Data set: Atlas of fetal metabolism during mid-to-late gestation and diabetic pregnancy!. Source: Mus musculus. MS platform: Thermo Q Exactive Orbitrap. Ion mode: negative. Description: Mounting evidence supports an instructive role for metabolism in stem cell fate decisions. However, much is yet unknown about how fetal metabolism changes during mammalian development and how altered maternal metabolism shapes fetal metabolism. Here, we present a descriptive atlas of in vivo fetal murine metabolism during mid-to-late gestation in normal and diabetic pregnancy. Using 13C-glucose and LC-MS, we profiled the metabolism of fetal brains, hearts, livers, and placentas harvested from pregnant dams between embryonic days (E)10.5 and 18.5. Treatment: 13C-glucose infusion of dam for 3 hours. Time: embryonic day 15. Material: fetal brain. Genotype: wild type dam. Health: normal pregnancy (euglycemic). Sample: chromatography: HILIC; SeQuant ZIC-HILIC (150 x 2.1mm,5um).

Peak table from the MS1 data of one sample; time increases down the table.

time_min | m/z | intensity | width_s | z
12.77 | 313.1847 | 2.2e4 | 13 | -
12.77 | 285.0370 | 2.1e4 | 20 | -
12.77 | 274.8801 | 1.9e4 | 30 | -
12.77 | 197.9566 | 1.5e4 | 315 | -
12.77 | 291.0543 | 1.3e4 | 13 | -
12.77 | 251.0617 | 1.3e4 | 13 | -
12.77 | 270.8879 | 1.2e4 | 17 | -
12.77 | 492.8650 | 1.2e4 | 17 | -
12.83 | 195.9046 | 2.1e5 | 47 | 1
12.83 | 94.9915 | 1.7e5 | 68 | -
12.83 | 235.9526 | 1.1e5 | 17 | -
12.83 | 319.0624 | 8.7e4 | 20 | -
12.83 | 192.9102 | 6.5e4 | 44 | -
12.83 | 494.1725 | 4.2e4 | 13 | -
12.83 | 112.9358 | 3.9e4 | 23 | -
12.83 | 516.1548 | 3.6e4 | 13 | -
12.83 | 336.8973 | 3.5e4 | 124 | -
12.83 | 290.8931 | 3.2e4 | 64 | -
12.83 | 538.1371 | 2.2e4 | 13 | -
12.83 | 116.8936 | 1.2e4 | 44 | -
12.88 | 233.1020 | 1.9e4 | 466 | -
12.88 | 173.1260 | 1.7e4 | 20 | -
12.88 | 195.0499 | 1.5e4 | 113 | -
12.88 | 116.9132 | 1.3e4 | 37 | -
12.88 | 132.0288 | 1.2e4 | 326 | -
12.94 | 124.0059 | 3.4e4 | 167 | -
12.94 | 341.1906 | 2.9e4 | 20 | -
12.94 | 343.0623 | 2.9e4 | 83 | -
12.94 | 173.0433 | 2.8e4 | 74 | -
12.94 | 173.0774 | 2.7e4 | 24 | -
12.94 | 173.1093 | 1.7e4 | 24 | -
12.94 | 361.1494 | 1.5e4 | 268 | -
12.99 | 131.0811 | 2.2e5 | 27 | 1
12.99 | 154.9459 | 1.5e5 | 202 | -
12.99 | 173.9562 | 1.2e5 | 237 | 1
12.99 | 369.1966 | 1.1e5 | 20 | -
12.99 | 235.0779 | 1.1e5 | 30 | -
12.99 | 301.0497 | 7.3e4 | 30 | -
12.99 | 347.2150 | 7.1e4 | 17 | -
12.99 | 293.0624 | 6.7e4 | 27 | -
12.99 | 271.0807 | 5.8e4 | 30 | -
12.99 | 198.9531 | 5.6e4 | 264 | -
12.99 | 257.0859 | 5.4e4 | 27 | -
12.99 | 384.1912 | 5.0e4 | 27 | 1
12.99 | 174.1006 | 4.5e4 | 27 | -
12.99 | 213.0832 | 4.4e4 | 30 | -
12.99 | 229.0609 | 4.3e4 | 27 | -
12.99 | 315.0441 | 3.4e4 | 27 | -
12.99 | 391.1787 | 3.4e4 | 20 | -
12.99 | 362.1467 | 2.7e4 | 27 | -
12.99 | 335.0252 | 1.8e4 | 27 | -
12.99 | 170.1001 | 1.8e4 | 337 | -
12.99 | 485.0242 | 1.6e4 | 24 | -
12.99 | 445.1915 | 1.5e4 | 13 | -
12.99 | 317.0233 | 1.5e4 | 27 | -
12.99 | 407.0476 | 1.5e4 | 27 | -
12.99 | 341.0421 | 1.4e4 | 27 | -
12.99 | 337.0261 | 1.3e4 | 30 | -
12.99 | 116.9410 | 1.2e4 | 64 | -
13.05 | 279.0679 | 7.5e4 | 30 | -
13.05 | 178.0585 | 6.1e4 | 27 | -
13.05 | 253.0758 | 3.9e4 | 27 | -
13.05 | 211.0590 | 3.2e4 | 27 | -
13.05 | 295.0326 | 3.0e4 | 30 | -
13.05 | 94.9889 | 2.3e4 | 137 | -
13.05 | 319.0479 | 2.1e4 | 30 | -
13.05 | 156.0764 | 2.1e4 | 24 | -
13.05 | 234.9204 | 1.8e4 | 79 | -
13.05 | 295.0416 | 1.7e4 | 27 | -
13.05 | 155.9455 | 1.7e4 | 192 | -
13.05 | 251.0932 | 1.6e4 | 27 | -
13.05 | 475.1610 | 1.4e4 | 20 | -
13.05 | 467.1736 | 1.4e4 | 13 | -
13.05 | 251.0520 | 1.3e4 | 24 | -
13.11 | 232.9237 | 1.4e5 | 157 | -
13.11 | 94.9690 | 2.4e4 | 128 | -
13.11 | 94.9759 | 1.3e4 | 316 | -
13.11 | 194.9452 | 1.2e4 | 86 | -
13.16 | 317.8731 | 2.0e4 | 27 | -
13.16 | 172.9320 | 1.4e4 | 111 | -
13.22 | 158.9426 | 5.1e4 | 313 | -
13.22 | 153.0655 | 1.7e4 | 34 | -
13.22 | 137.0261 | 1.6e4 | 281 | -
13.28 | 174.9534 | 9.0e4 | 202 | -
13.28 | 183.0294 | 8.4e4 | 41 | -
13.28 | 233.9233 | 2.5e4 | 160 | -
13.28 | 172.9811 | 1.4e4 | 69 | -
13.33 | 258.8908 | 1.2e4 | 219 | -
13.39 | 118.9501 | 4.3e4 | 261 | -
13.39 | 320.8950 | 2.2e4 | 157 | -
13.39 | 257.9238 | 1.3e4 | 138 | -
13.45 | 449.1035 | 1.6e5 | 21 | 1
13.45 | 224.0479 | 3.8e4 | 21 | -
13.45 | 471.0855 | 3.5e4 | 21 | -
13.45 | 136.9607 | 2.7e4 | 236 | -
13.45 | 136.9481 | 2.2e4 | 254 | -
13.50 | 258.9202 | 4.2e4 | 225 | -
13.50 | 95.0038 | 2.1e4 | 54 | -
13.56 | 209.1007 | 5.2e4 | 31 | -
13.56 | 220.9352 | 3.3e4 | 254 | -
13.56 | 308.0566 | 2.9e4 | 177 | -
13.56 | 192.9183 | 1.8e4 | 264 | -
13.56 | 307.0788 | 1.5e4 | 48 | -
13.56 | 180.9509 | 1.4e4 | 222 | -
13.56 | 189.9573 | 1.3e4 | 299 | -
13.61 | 249.0937 | 1.7e4 | 24 | -
13.61 | 297.9163 | 1.4e4 | 174 | -
13.68 | 298.9126 | 4.4e4 | 247 | 1
13.68 | 182.9299 | 4.2e4 | 24 | -
13.68 | 194.9389 | 3.0e4 | 278 | -
13.68 | 174.9166 | 1.4e4 | 121 | -
13.68 | 292.8907 | 1.4e4 | 90 | -
13.73 | 206.0456 | 7.5e4 | 347 | -
13.73 | 310.9012 | 2.5e4 | 114 | -
13.79 | 152.9256 | 1.7e4 | 219 | -
13.79 | 286.0124 | 1.5e4 | 244 | -
13.79 | 297.1521 | 1.5e4 | 323 | -
13.85 | 118.9407 | 1.0e5 | 32 | -
13.85 | 183.0268 | 7.8e4 | 32 | -
13.85 | 282.8548 | 5.4e4 | 32 | -
13.85 | 411.0885 | 3.1e4 | 163 | 1
13.85 | 378.8422 | 2.1e4 | 28 | -
13.85 | 139.0056 | 2.0e4 | 289 | -
13.85 | 276.8466 | 1.4e4 | 25 | -
13.91 | 260.8729 | 1.7e5 | 28 | -
13.91 | 182.8965 | 9.7e4 | 63 | -
13.91 | 322.8472 | 2.1e4 | 24 | -
13.91 | 358.8491 | 1.9e4 | 28 | -
13.91 | 300.8525 | 1.6e4 | 21 | -
13.91 | 240.8951 | 1.5e4 | 25 | -
13.91 | 471.9598 | 1.4e4 | 32 | -
13.91 | 280.8596 | 1.4e4 | 25 | -
13.97 | 182.9465 | 2.2e4 | 52 | -
13.97 | 196.9275 | 2.1e4 | 191 | -
13.97 | 236.9205 | 1.3e4 | 171 | -
14.03 | 170.9956 | 1.2e5 | 295 | -
14.03 | 184.9885 | 3.1e4 | 46 | -
14.08 | 182.9549 | 8.6e4 | 96 | -
14.08 | 208.9336 | 2.7e4 | 161 | -
14.08 | 184.9367 | 1.7e4 | 118 | -
14.15 | 221.1812 | 1.8e4 | 85 | -
14.20 | 178.9140 | 3.4e4 | 28 | -
14.20 | 358.8367 | 2.9e4 | 49 | -
14.20 | 184.9531 | 2.2e4 | 241 | -
14.26 | 158.9240 | 1.6e5 | 32 | -
14.26 | 340.8388 | 1.3e5 | 25 | -
14.26 | 362.8210 | 4.2e4 | 28 | -
14.26 | 380.8189 | 1.4e4 | 32 | -
14.26 | 320.8612 | 1.3e4 | 32 | -
14.26 | 186.9031 | 1.2e4 | 17 | -
14.32 | 484.8780 | 1.8e4 | 120 | -
14.32 | 388.8907 | 1.7e4 | 231 | -
14.32 | 384.8028 | 1.4e4 | 28 | -
14.44 | 182.9371 | 9.3e4 | 80 | -
14.44 | 182.9873 | 7.1e4 | 28 | -
14.44 | 182.9304 | 4.3e4 | 85 | -
14.44 | 176.9408 | 2.8e4 | 309 | -
14.49 | 182.8989 | 6.5e4 | 11 | -
14.49 | 184.9335 | 2.9e4 | 35 | -
14.49 | 95.0040 | 2.0e4 | 63 | -
14.55 | 182.9986 | 1.6e4 | 28 | -
14.62 | 132.9828 | 1.5e4 | 265 | -
14.67 | 182.8968 | 9.7e4 | 21 | -
14.67 | 184.8940 | 3.2e4 | 60 | -
14.73 | 182.9880 | 7.5e4 | 63 | -
14.79 | 398.8230 | 8.3e4 | 25 | -
14.79 | 250.0359 | 6.5e4 | 319 | -
14.79 | 209.8920 | 2.9e4 | 25 | -
14.79 | 198.9075 | 2.2e4 | 21 | -
14.79 | 420.8051 | 1.6e4 | 28 | -
14.79 | 156.9536 | 1.3e4 | 272 | -
14.91 | 182.9384 | 3.9e4 | 21 | -
14.97 | 188.9533 | 1.4e4 | 276 | -
15.03 | 152.9698 | 1.4e4 | 275 | -
15.09 | 214.9327 | 1.4e4 | 251 | -
15.15 | 183.0296 | 9.7e4 | 57 | -
15.21 | 166.1099 | 1.2e4 | 196 | -
15.26 | 141.9650 | 1.5e4 | 299 | -
15.26 | 150.9367 | 1.2e4 | 275 | -
15.32 | 406.9011 | 1.6e5 | 221 | -
15.32 | 183.0266 | 7.6e4 | 21 | -
15.32 | 184.9313 | 3.0e4 | 95 | -
15.38 | 305.9933 | 1.2e4 | 252 | -
15.44 | 95.0038 | 2.4e4 | 60 | -
15.50 | 313.9301 | 2.3e4 | 116 | -
15.56 | 182.9960 | 2.7e4 | 63 | -
15.67 | 414.8440 | 3.7e4 | 228 | -
15.67 | 408.8999 | 1.7e4 | 203 | -
15.73 | 182.9908 | 8.4e4 | 62 | -
15.73 | 182.9378 | 7.8e4 | 21 | -
15.73 | 184.9865 | 2.9e4 | 31 | -
15.73 | 330.9210 | 2.5e4 | 199 | -
15.79 | 182.8982 | 8.4e4 | 35 | -
15.79 | 185.0285 | 2.5e4 | 41 | -
15.85 | 184.8915 | 2.6e4 | 133 | -
15.90 | 142.9617 | 1.6e4 | 306 | -
15.97 | 328.9241 | 2.3e5 | 228 | -
15.97 | 182.9351 | 9.0e4 | 24 | -
15.97 | 184.9336 | 2.9e4 | 35 | -
15.97 | 268.0705 | 2.2e4 | 268 | -
15.97 | 94.9687 | 2.2e4 | 60 | -
15.97 | 182.9791 | 2.1e4 | 63 | -
15.97 | 430.8722 | 1.6e4 | 238 | -
15.97 | 182.9272 | 1.6e4 | 70 | -
15.97 | 350.8934 | 1.3e4 | 192 | -
16.02 | 392.8622 | 4.5e4 | 213 | -
16.08 | 183.0293 | 8.6e4 | 35 | -
16.08 | 407.9006 | 3.8e4 | 217 | -
16.08 | 184.9886 | 2.5e4 | 48 | -
16.08 | 348.8602 | 1.6e4 | 182 | -
16.14 | 416.8318 | 1.7e4 | 125 | -
16.19 | 315.8845 | 2.2e4 | 231 | -
16.19 | 354.9030 | 1.3e4 | 235 | -
16.19 | 172.9753 | 1.2e4 | 279 | -
16.19 | 143.0335 | 1.2e4 | 299 | -
16.25 | 140.9641 | 1.0e5 | 313 | -
16.25 | 182.9372 | 6.7e4 | 24 | -
16.25 | 172.9160 | 1.4e4 | 292 | -
16.31 | 148.9605 | 1.9e4 | 265 | -
16.31 | 394.8587 | 1.4e4 | 196 | -
16.36 | 314.8851 | 1.1e5 | 248 | -
16.36 | 329.9235 | 3.6e4 | 221 | -
16.36 | 232.9487 | 1.6e4 | 146 | -
16.36 | 198.9484 | 1.5e4 | 189 | -
16.36 | 276.9256 | 1.4e4 | 161 | -
16.42 | 232.9361 | 1.4e4 | 186 | -
16.48 | 182.9554 | 7.9e4 | 309 | -
16.48 | 152.9822 | 1.5e4 | 210 | -
16.48 | 492.8599 | 1.2e4 | 157 | -
16.54 | 154.9583 | 5.5e4 | 234 | -
16.54 | 336.8671 | 3.9e4 | 220 | -
16.54 | 372.8752 | 2.3e4 | 189 | -
16.54 | 316.8814 | 1.4e4 | 227 | -
16.54 | 372.9136 | 1.4e4 | 196 | -
16.60 | 332.8954 | 5.2e4 | 210 | -
16.60 | 251.9464 | 2.8e4 | 189 | -
16.60 | 280.9042 | 1.9e4 | 296 | -
16.60 | 393.8616 | 1.3e4 | 164 | -
16.66 | 156.9417 | 1.3e5 | 320 | -
16.66 | 182.9351 | 9.2e4 | 45 | -
16.66 | 182.9878 | 8.7e4 | 42 | -
16.66 | 184.9317 | 3.0e4 | 42 | -
16.66 | 94.9690 | 2.2e4 | 59 | -
16.66 | 118.0076 | 1.9e4 | 233 | -
16.66 | 388.8528 | 1.5e4 | 179 | -
16.71 | 255.9179 | 2.0e4 | 210 | -
16.71 | 212.9494 | 1.6e4 | 171 | -
16.77 | 183.0278 | 9.5e4 | 35 | -
16.77 | 185.0259 | 3.1e4 | 42 | -
16.77 | 252.9433 | 2.2e4 | 196 | -
16.77 | 158.9746 | 2.0e4 | 306 | -
16.77 | 270.8924 | 1.7e4 | 182 | -
16.77 | 272.9160 | 1.2e4 | 143 | -
16.83 | 238.8900 | 1.5e4 | 63 | -
16.88 | 154.9708 | 3.3e4 | 150 | -
16.88 | 184.9895 | 2.5e4 | 41 | -
16.94 | 254.9183 | 1.6e5 | 231 | -
16.94 | 173.9687 | 1.3e4 | 203 | -
17.00 | 114.9502 | 2.5e4 | 334 | -
17.00 | 176.9346 | 1.6e4 | 139 | -
17.00 | 292.9155 | 1.6e4 | 150 | -
17.00 | 370.8921 | 1.5e4 | 118 | -
17.06 | 182.9302 | 4.5e4 | 56 | -
17.06 | 436.8253 | 1.5e4 | 210 | -
17.06 | 238.8904 | 1.4e4 | 59 | -
17.12 | 156.9070 | 4.5e4 | 46 | 1
17.12 | 160.9085 | 1.5e4 | 49 | -
17.24 | 194.9633 | 1.5e4 | 136 | -
17.29 | 182.9792 | 2.3e4 | 24 | -
17.29 | 288.8945 | 2.2e4 | 227 | -
17.29 | 254.9304 | 1.7e4 | 135 | -
17.29 | 370.8513 | 1.4e4 | 224 | -
17.29 | 300.9032 | 1.3e4 | 202 | -
17.35 | 354.8776 | 6.9e4 | 210 | -
17.35 | 206.9363 | 1.8e4 | 286 | -
17.35 | 138.9815 | 1.6e4 | 191 | -
17.35 | 296.8816 | 1.3e4 | 104 | -
17.35 | 498.8260 | 1.3e4 | 245 | -
17.35 | 184.9369 | 1.2e4 | 62 | -
17.41 | 234.9316 | 1.6e4 | 227 | -
17.41 | 256.9151 | 1.3e4 | 213 | -
17.47 | 520.8080 | 1.8e4 | 97 | -
17.47 | 332.8729 | 1.4e4 | 38 | -
17.52 | 222.9140 | 1.0e5 | 289 | -
17.52 | 276.9006 | 2.5e4 | 160 | -
17.52 | 272.0180 | 2.2e4 | 296 | -
17.52 | 182.9762 | 2.1e4 | 215 | -
17.52 | 123.9450 | 1.7e4 | 94 | -
17.59 | 194.9512 | 1.1e5 | 216 | -
17.59 | 376.8596 | 4.8e4 | 132 | -
17.59 | 294.9107 | 4.5e4 | 139 | -
17.59 | 247.9110 | 1.2e4 | 38 | -
17.64 | 246.9291 | 8.7e4 | 83 | 1
17.64 | 180.9569 | 8.0e4 | 296 | -
17.64 | 290.0285 | 3.9e4 | 293 | -
17.64 | 306.8964 | 2.7e4 | 69 | -
17.64 | 320.8899 | 1.7e4 | 80 | -
17.64 | 420.8494 | 1.2e4 | 125 | -
17.70 | 382.8639 | 1.3e4 | 38 | -
17.76 | 234.9440 | 4.3e4 | 80 | -
17.76 | 262.9072 | 3.4e4 | 76 | -
17.81 | 264.9077 | 3.0e4 | 52 | -
17.81 | 460.8415 | 2.5e4 | 48 | -
17.81 | 342.8720 | 2.4e4 | 42 | -
17.81 | 316.8922 | 2.1e4 | 48 | -
17.81 | 442.8301 | 1.5e4 | 52 | -
17.81 | 355.9999 | 1.3e4 | 48 | -
17.87 | 182.9350 | 9.7e4 | 38 | -
17.87 | 183.0263 | 6.9e4 | 17 | -
17.87 | 328.8780 | 6.0e4 | 52 | -
17.87 | 312.0103 | 5.2e4 | 66 | -
17.87 | 312.9009 | 5.1e4 | 45 | -
17.87 | 224.9147 | 3.9e4 | 69 | -
17.87 | 300.9158 | 3.5e4 | 45 | -
17.87 | 377.9818 | 3.5e4 | 52 | -
17.87 | 426.8538 | 2.4e4 | 34 | -
17.87 | 323.8733 | 2.2e4 | 28 | -
17.87 | 260.9228 | 2.2e4 | 52 | -
17.87 | 482.8238 | 2.2e4 | 38 | -
17.87 | 94.9687 | 2.1e4 | 44 | -
17.87 | 343.8694 | 1.7e4 | 17 | -
17.87 | 355.8778 | 1.7e4 | 45 | -
17.87 | 418.8465 | 1.3e4 | 24 | -
17.93 | 394.8491 | 4.7e4 | 31 | -
17.93 | 448.8355 | 3.3e4 | 21 | -
17.93 | 368.8676 | 3.2e4 | 14 | -
17.93 | 335.8820 | 2.5e4 | 21 | -
17.93 | 330.8795 | 2.5e4 | 27 | -
17.93 | 429.8363 | 2.3e4 | 14 | -
17.93 | 288.8859 | 2.2e4 | 48 | -
17.93 | 239.9286 | 2.1e4 | 30 | -
17.93 | 454.8381 | 2.0e4 | 27 | -
17.93 | 378.8723 | 2.0e4 | 34 | -
17.93 | 396.8506 | 1.9e4 | 20 | -
17.93 | 548.7941 | 1.5e4 | 14 | -
17.93 | 286.9217 | 1.4e4 | 41 | -
17.98 | 266.9284 | 9.6e4 | 48 | -
17.98 | 183.0298 | 7.2e4 | 14 | -
17.98 | 250.9198 | 5.2e4 | 24 | -
17.98 | 371.8691 | 3.6e4 | 17 | -
17.98 | 388.8637 | 3.6e4 | 17 | -
17.98 | 352.8931 | 3.3e4 | 52 | -
17.98 | 338.8836 | 3.1e4 | 14 | -
17.98 | 421.8495 | 3.0e4 | 14 | -
17.98 | 418.8645 | 3.0e4 | 24 | -
17.98 | 370.8716 | 2.9e4 | 30 | -
17.98 | 318.8871 | 2.9e4 | 17 | -
17.98 | 424.8512 | 2.8e4 | 14 | -
17.98 | 441.8446 | 2.6e4 | 14 | -
17.98 | 146.9646 | 2.6e4 | 55 | -
17.98 | 292.9083 | 2.5e4 | 45 | -
17.98 | 500.8120 | 2.1e4 | 17 | -
17.98 | 436.8429 | 2.1e4 | 24 | -
17.98 | 417.9744 | 1.9e4 | 31 | -
17.98 | 406.8689 | 1.9e4 | 34 | -
17.98 | 238.9121 | 1.7e4 | 21 | -
17.98 | 483.9453 | 1.6e4 | 24 | -
17.98 | 386.8612 | 1.2e4 | 45 | -
18.04 | 182.8986 | 9.3e4 | 27 | -
18.04 | 372.8922 | 7.7e4 | 31 | -
18.04 | 344.8759 | 6.9e4 | 23 | -
18.04 | 291.8944 | 6.2e4 | 23 | -
18.04 | 356.8839 | 5.8e4 | 27 | -
18.04 | 332.9000 | 5.8e4 | 37 | -
18.04 | 336.8874 | 5.6e4 | 27 | -
18.04 | 303.9015 | 5.5e4 | 23 | -
18.04 | 438.8636 | 5.4e4 | 31 | -
18.04 | 364.8714 | 5.4e4 | 31 | -
18.04 | 450.8403 | 4.3e4 | 31 | -
18.04 | 311.8901 | 4.2e4 | 23 | -
18.04 | 389.8697 | 3.4e4 | 27 | -
18.04 | 306.9208 | 3.4e4 | 37 | -
18.04 | 434.8408 | 3.2e4 | 24 | -
18.04 | 330.8957 | 2.3e4 | 20 | -
18.04 | 283.9056 | 2.3e4 | 17 | -
18.04 | 474.8308 | 2.3e4 | 17 | -
18.04 | 477.8330 | 2.2e4 | 20 | -
18.04 | 313.9014 | 2.0e4 | 31 | -
18.04 | 258.9084 | 1.8e4 | 20 | -
18.04 | 611.9544 | 1.5e4 | 14 | -
18.04 | 434.8547 | 1.5e4 | 14 | -
18.10 | 182.9902 | 1.0e5 | 69 | -
18.10 | 373.8840 | 6.0e4 | 24 | -
18.10 | 515.8293 | 5.2e4 | 24 | -
18.10 | 495.8337 | 5.0e4 | 20 | -
18.10 | 397.8578 | 4.7e4 | 31 | -
18.10 | 419.8652 | 4.6e4 | 27 | -
18.10 | 333.8976 | 4.4e4 | 24 | -
18.10 | 478.8560 | 4.3e4 | 27 | -
18.10 | 417.8552 | 4.1e4 | 27 | -
18.10 | 184.9867 | 3.5e4 | 41 | -
18.10 | 384.8748 | 3.2e4 | 31 | -
18.10 | 470.8370 | 2.8e4 | 27 | -
18.10 | 416.8630 | 2.8e4 | 14 | -
18.10 | 568.8114 | 2.6e4 | 24 | -
18.10 | 432.8568 | 2.3e4 | 27 | -
18.10 | 320.9022 | 2.2e4 | 20 | -
18.10 | 383.8774 | 1.9e4 | 14 | -
18.10 | 353.8876 | 1.7e4 | 17 | -
18.10 | 566.8030 | 1.7e4 | 34 | -
